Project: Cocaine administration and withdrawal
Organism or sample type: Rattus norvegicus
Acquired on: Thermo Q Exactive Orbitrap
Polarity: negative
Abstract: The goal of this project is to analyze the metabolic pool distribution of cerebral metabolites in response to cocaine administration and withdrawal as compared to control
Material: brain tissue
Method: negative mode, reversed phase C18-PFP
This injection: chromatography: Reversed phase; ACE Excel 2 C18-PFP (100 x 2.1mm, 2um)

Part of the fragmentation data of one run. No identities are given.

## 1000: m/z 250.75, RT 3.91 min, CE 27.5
78.89:20 96.93:100 179.00:3 188.92:4 205.07:2 206.69:11 233.08:2 234.91:8

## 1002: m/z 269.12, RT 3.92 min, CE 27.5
225.08:100

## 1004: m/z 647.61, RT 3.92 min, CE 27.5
585.20:8 599.50:6 606.71:14 607.72:5 614.42:8 615.12:7 628.05:7 628.76:7 631.16:26 635.72:100

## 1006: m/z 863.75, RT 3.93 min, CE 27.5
764.30:14 809.51:17 837.67:32 838.49:15 841.75:49 842.67:11 843.80:33 847.70:100 848.59:21 853.69:47

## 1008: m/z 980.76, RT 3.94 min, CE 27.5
721.40:19 722.07:21 750.06:19 757.18:100 758.10:14 785.52:77 786.13:77 843.04:16 880.68:27 971.64:13

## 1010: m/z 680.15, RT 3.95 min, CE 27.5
423.46:2 661.62:9 662.39:4 669.31:100

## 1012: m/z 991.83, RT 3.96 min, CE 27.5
732.65:19 761.10:23 764.49:22 768.23:92 769.09:24 796.28:100 796.92:65 797.55:24 854.27:26 891.69:16

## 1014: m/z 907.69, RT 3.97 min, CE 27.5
870.73:16 876.34:14 883.15:17 886.13:21 887.06:17 891.19:100 892.34:92 895.06:30 896.97:85 897.68:68

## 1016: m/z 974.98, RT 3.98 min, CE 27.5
832.00:5 949.36:9 952.90:19 954.77:19 955.67:12 958.90:100 959.79:21 962.82:10 964.08:8 964.89:46

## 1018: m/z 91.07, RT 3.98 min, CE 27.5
58.99:5 71.02:8 89.03:2 90.87:100

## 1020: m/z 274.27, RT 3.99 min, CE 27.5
200.01:3 230.12:100 231.08:15

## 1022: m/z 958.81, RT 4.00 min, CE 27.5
912.51:16 921.75:26 922.46:18 928.74:11 934.80:33 935.55:12 936.67:100 937.49:19 943.30:36 944.11:68
